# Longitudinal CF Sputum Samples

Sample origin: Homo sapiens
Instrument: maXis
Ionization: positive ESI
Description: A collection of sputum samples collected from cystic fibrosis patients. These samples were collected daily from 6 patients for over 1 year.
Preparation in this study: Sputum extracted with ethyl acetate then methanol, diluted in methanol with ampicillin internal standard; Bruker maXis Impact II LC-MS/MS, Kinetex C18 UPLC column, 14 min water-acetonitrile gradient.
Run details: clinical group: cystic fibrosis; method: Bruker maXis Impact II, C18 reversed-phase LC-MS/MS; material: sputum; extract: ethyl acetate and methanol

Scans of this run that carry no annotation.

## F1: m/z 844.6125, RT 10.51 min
(121.1027 : 8)
(173.1525 : 7)
(184.0757 : 100)
(264.2710 : 7)
(367.1382 : 7)
(405.2943 : 7)
(449.3318 : 7)
(657.5222 : 7)
(659.5319 : 13)
(783.5329 : 21)
(784.5281 : 9)
(786.5605 : 7)
(789.5453 : 9)
(842.6010 : 19)

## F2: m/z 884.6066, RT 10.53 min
(153.0543 : 3)
(184.0766 : 14)
(185.0755 : 3)
(186.0838 : 4)
(283.0207 : 2)
(355.0944 : 2)
(526.3325 : 2)
(719.4926 : 2)
(728.5270 : 3)
(760.5222 : 2)
(882.6132 : 4)
(882.7418 : 3)
(884.6057 : 100)

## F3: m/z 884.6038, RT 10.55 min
(179.0998 : 2)
(184.0750 : 7)
(185.0747 : 6)
(275.1892 : 2)
(339.3000 : 2)
(415.3200 : 2)
(563.3017 : 2)
(625.5152 : 2)
(699.5107 : 2)
(880.4007 : 2)
(880.7020 : 3)
(882.5909 : 2)
(882.7220 : 3)
(884.6053 : 100)

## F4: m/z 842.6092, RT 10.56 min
(184.0749 : 100)
(185.0719 : 5)
(233.1833 : 6)
(264.2671 : 5)
(428.1956 : 6)
(439.2302 : 8)
(516.3028 : 5)
(779.4896 : 5)
(781.5191 : 14)
(783.5065 : 5)
(785.5546 : 8)
(840.5811 : 7)
(840.6312 : 5)
(842.6031 : 17)

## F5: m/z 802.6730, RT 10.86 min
(146.9832 : 12)
(184.0743 : 100)
(185.0774 : 6)
(621.4822 : 7)
(623.5059 : 7)
(745.4826 : 6)
(747.5033 : 11)

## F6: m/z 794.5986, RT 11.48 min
(146.9826 : 7)
(184.0734 : 100)
(185.0753 : 7)
(733.5164 : 6)
(734.5049 : 5)
(735.5276 : 12)
(792.5812 : 7)
(794.6074 : 10)

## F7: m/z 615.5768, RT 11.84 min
(175.0325 : 5)
(179.0686 : 6)
(242.2831 : 6)
(245.1504 : 5)
(283.2663 : 12)
(295.1506 : 8)
(325.1163 : 5)
(349.1562 : 6)
(401.2336 : 7)
(403.2748 : 6)
(431.3503 : 7)
(518.3950 : 6)
(613.3099 : 6)
(615.5757 : 100)

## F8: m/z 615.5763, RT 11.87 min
(185.0845 : 4)
(193.0798 : 5)
(194.2033 : 6)
(195.1761 : 4)
(253.1150 : 7)
(262.1339 : 4)
(295.1621 : 6)
(301.1685 : 5)
(312.3225 : 5)
(460.3116 : 5)
(463.3086 : 5)
(515.3807 : 6)
(613.5132 : 8)
(615.5745 : 100)

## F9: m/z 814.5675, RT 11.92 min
(146.9811 : 22)
(184.0743 : 100)
(185.0743 : 7)
(187.0820 : 7)
(209.9970 : 6)
(311.2901 : 7)
(337.2691 : 9)
(338.2830 : 6)
(746.5342 : 7)
(755.4981 : 16)
(756.5091 : 17)
(759.5015 : 8)
(810.5903 : 10)
(811.6027 : 8)

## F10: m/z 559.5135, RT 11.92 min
(127.1479 : 11)
(140.0692 : 11)
(209.0905 : 11)
(253.0974 : 10)
(254.1162 : 8)
(282.2832 : 8)
(295.0713 : 7)
(312.1890 : 7)
(428.3795 : 7)
(477.3267 : 10)
(513.4011 : 7)
(557.2920 : 7)
(557.4774 : 11)
(559.5159 : 100)

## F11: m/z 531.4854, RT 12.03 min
(95.0543 : 5)
(102.0933 : 5)
(103.0424 : 8)
(179.0987 : 6)
(201.0618 : 9)
(209.0733 : 8)
(284.2700 : 7)
(289.1574 : 6)
(311.1851 : 9)
(403.2669 : 6)
(469.2955 : 5)
(529.4833 : 5)
(531.4832 : 100)

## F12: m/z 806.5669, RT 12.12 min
(146.9823 : 100)
(164.0048 : 8)
(184.0732 : 46)
(601.5168 : 26)
(603.5272 : 8)
(623.4989 : 67)
(624.5059 : 22)
(625.5162 : 18)
(627.5251 : 7)
(747.4927 : 49)
(748.4907 : 29)
(749.5005 : 25)
(750.5031 : 6)
(806.5666 : 65)

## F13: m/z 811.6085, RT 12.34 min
(121.1080 : 5)
(146.9828 : 21)
(184.0737 : 100)
(185.0723 : 10)
(337.2726 : 16)
(603.5366 : 7)
(624.5107 : 6)
(625.5107 : 10)
(626.5082 : 9)
(749.5134 : 13)
(751.5029 : 6)
(755.4933 : 7)
(808.5861 : 12)
(809.5822 : 17)

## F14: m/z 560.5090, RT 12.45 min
(103.0570 : 10)
(114.0635 : 7)
(141.0880 : 8)
(157.0890 : 9)
(167.1434 : 8)
(190.0882 : 8)
(195.0986 : 7)
(214.1593 : 7)
(249.2182 : 8)
(299.2217 : 7)
(313.2975 : 8)
(471.2906 : 12)
(525.3709 : 7)
(560.5076 : 100)

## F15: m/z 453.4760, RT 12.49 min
(158.1909 : 2)
(184.2052 : 1)
(186.2215 : 26)
(187.2257 : 3)
(214.2529 : 17)
(215.2561 : 3)
(229.2234 : 2)
(242.2808 : 17)
(243.2853 : 3)
(257.2632 : 2)
(267.1140 : 2)
(270.3283 : 2)
(435.2308 : 2)
(453.4758 : 100)

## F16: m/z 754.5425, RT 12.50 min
(146.9826 : 14)
(184.0739 : 100)
(361.2678 : 5)
(551.4909 : 5)
(552.5070 : 5)
(571.4702 : 5)
(573.4866 : 6)
(574.4844 : 6)
(695.4678 : 6)
(697.4675 : 11)
(698.4820 : 8)

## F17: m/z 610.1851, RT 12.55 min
(167.0556 : 44)
(181.0847 : 13)
(239.0963 : 20)
(266.9941 : 12)
(281.0546 : 29)
(285.0167 : 19)
(299.0631 : 51)
(303.0191 : 16)
(344.9761 : 19)
(355.0701 : 100)
(356.0748 : 33)
(357.0618 : 22)
(415.0414 : 13)
(418.9979 : 18)

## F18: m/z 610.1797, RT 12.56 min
(149.0472 : 13)
(167.0609 : 31)
(239.0954 : 67)
(240.0958 : 16)
(281.0506 : 18)
(285.0144 : 33)
(286.0096 : 11)
(299.0589 : 35)
(300.0598 : 23)
(344.9829 : 12)
(355.0709 : 100)
(356.0702 : 41)
(357.0663 : 22)
(418.9980 : 19)

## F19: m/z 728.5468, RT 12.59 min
(146.9832 : 18)
(175.1455 : 14)
(184.0728 : 100)
(280.2665 : 15)
(337.2709 : 45)
(338.2758 : 15)
(339.2880 : 76)
(363.2926 : 14)
(390.2787 : 13)
(523.4789 : 17)
(545.4502 : 16)
(669.4500 : 20)
(682.4827 : 16)
(725.5162 : 13)

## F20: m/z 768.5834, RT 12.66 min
(86.0969 : 7)
(164.0091 : 9)
(184.0733 : 100)
(185.0782 : 9)
(563.5366 : 8)
(625.5084 : 4)
(627.5240 : 6)
(707.5022 : 8)
(709.5070 : 21)
(710.5188 : 7)
(711.5148 : 5)
(766.5675 : 19)
(768.5880 : 22)

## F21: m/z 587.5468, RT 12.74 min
(123.1199 : 7)
(130.1581 : 7)
(207.1402 : 8)
(235.0581 : 7)
(237.0799 : 7)
(255.0970 : 7)
(258.2754 : 7)
(283.2646 : 10)
(339.1805 : 7)
(381.2310 : 8)
(391.2056 : 8)
(395.2152 : 8)
(569.4353 : 7)
(587.5450 : 100)

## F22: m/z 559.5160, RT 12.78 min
(118.0856 : 8)
(123.1169 : 7)
(138.0666 : 8)
(151.1432 : 8)
(195.1771 : 8)
(201.1137 : 8)
(269.1376 : 7)
(293.1760 : 6)
(354.1347 : 7)
(426.2146 : 8)
(444.2071 : 7)
(499.3761 : 9)
(557.4382 : 8)
(559.5170 : 100)

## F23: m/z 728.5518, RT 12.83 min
(146.9821 : 25)
(179.1810 : 12)
(184.0721 : 100)
(337.2702 : 42)
(339.2854 : 43)
(363.2855 : 11)
(364.2579 : 12)
(367.3153 : 12)
(390.2842 : 8)
(523.4732 : 16)
(545.4492 : 12)
(669.4398 : 16)
(682.4957 : 11)
(725.5269 : 18)

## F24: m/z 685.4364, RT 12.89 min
(163.0723 : 6)
(179.1024 : 3)
(205.1022 : 3)
(217.1070 : 3)
(219.1691 : 3)
(235.0899 : 3)
(279.2084 : 3)
(297.1266 : 3)
(307.1533 : 3)
(450.2413 : 3)
(552.3293 : 3)
(553.3314 : 4)
(609.3936 : 5)
(685.4314 : 100)

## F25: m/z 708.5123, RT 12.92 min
(184.0738 : 100)
(185.0778 : 8)
(439.2062 : 6)
(495.2678 : 38)
(496.2661 : 11)
(551.3297 : 71)
(552.3350 : 18)
(607.3912 : 84)
(608.4010 : 22)
(609.3976 : 6)
(663.4536 : 56)
(664.4575 : 24)
(665.4539 : 6)
(706.5326 : 4)

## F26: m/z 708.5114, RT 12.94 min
(184.0727 : 37)
(439.2027 : 8)
(495.2649 : 47)
(496.2679 : 13)
(551.3284 : 85)
(552.3270 : 23)
(553.3256 : 8)
(607.3891 : 95)
(608.3943 : 43)
(609.4082 : 6)
(663.4525 : 100)
(664.4551 : 37)
(665.4557 : 9)
(706.5452 : 6)

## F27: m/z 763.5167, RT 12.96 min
(101.0729 : 26)
(184.0741 : 100)
(185.0784 : 11)
(760.5848 : 7)
(761.5845 : 6)

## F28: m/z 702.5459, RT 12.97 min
(97.1027 : 11)
(123.1173 : 7)
(184.0732 : 100)
(267.1660 : 7)
(279.2670 : 8)
(311.2640 : 8)
(337.2776 : 38)
(339.2906 : 41)
(340.2869 : 16)
(364.2744 : 13)
(365.2688 : 8)
(685.4376 : 78)
(685.5196 : 7)
(686.4477 : 30)

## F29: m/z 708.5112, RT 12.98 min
(184.0731 : 12)
(439.2030 : 8)
(495.2643 : 61)
(496.2687 : 16)
(551.3283 : 93)
(552.3318 : 32)
(553.3348 : 7)
(607.3910 : 100)
(608.3935 : 40)
(609.3961 : 7)
(663.4537 : 84)
(664.4567 : 40)
(665.4585 : 8)
(708.5081 : 4)

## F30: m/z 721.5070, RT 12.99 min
(164.0079 : 5)
(184.0739 : 100)
(495.2625 : 14)
(551.3340 : 18)
(552.3365 : 11)
(607.3909 : 22)
(608.3937 : 10)
(663.4523 : 18)
(664.4631 : 8)
(679.4665 : 7)
(681.4780 : 13)
(685.4360 : 14)

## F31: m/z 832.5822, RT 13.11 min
(146.9839 : 19)
(184.0740 : 100)
(185.0766 : 9)
(361.2753 : 5)
(627.5374 : 6)
(649.5123 : 40)
(650.5441 : 7)
(651.5181 : 9)
(773.4994 : 23)
(774.5068 : 12)
(775.5248 : 7)
(828.6875 : 7)
(830.5564 : 6)
(832.5799 : 52)

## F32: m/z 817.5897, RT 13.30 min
(138.0575 : 4)
(146.9833 : 6)
(184.0744 : 100)
(185.0779 : 13)
(208.0001 : 5)
(274.0934 : 10)
(631.5569 : 4)
(757.5115 : 4)
(758.5143 : 4)
(761.5521 : 5)
(817.5933 : 5)

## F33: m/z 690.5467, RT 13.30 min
(123.1127 : 4)
(137.0603 : 5)
(184.0734 : 100)
(185.0781 : 4)
(191.1224 : 6)
(216.9029 : 4)
(236.9019 : 5)
(297.1332 : 4)
(379.0922 : 4)
(418.6935 : 4)
(501.7154 : 6)
(549.4908 : 7)
(550.4917 : 11)
(690.5490 : 11)

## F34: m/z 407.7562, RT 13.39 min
(86.0991 : 35)
(163.0140 : 43)
(184.0744 : 65)
(274.0077 : 29)
(313.2070 : 28)
(333.1492 : 27)
(335.1660 : 100)
(336.1755 : 24)
(339.2191 : 30)
(351.1546 : 27)
(353.1905 : 27)
(355.1909 : 60)
(356.1938 : 36)
(357.2256 : 33)

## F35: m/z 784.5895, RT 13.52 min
(85.0667 : 8)
(184.0742 : 100)
(244.0963 : 7)
(245.2294 : 8)
(289.9231 : 8)
(305.2831 : 8)
(461.7367 : 8)
(483.2812 : 7)
(601.5446 : 8)
(603.5305 : 10)
(677.5909 : 13)
(704.0373 : 9)
(741.3536 : 7)
(779.3232 : 7)

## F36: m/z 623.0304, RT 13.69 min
(84.9638 : 28)
(103.0062 : 19)
(220.1426 : 22)
(349.0213 : 20)
(374.0488 : 25)
(393.9701 : 40)
(399.0438 : 21)
(411.3836 : 19)
(430.9969 : 20)
(476.0343 : 19)
(477.9973 : 38)
(540.0041 : 78)
(558.0245 : 55)
(623.0283 : 100)
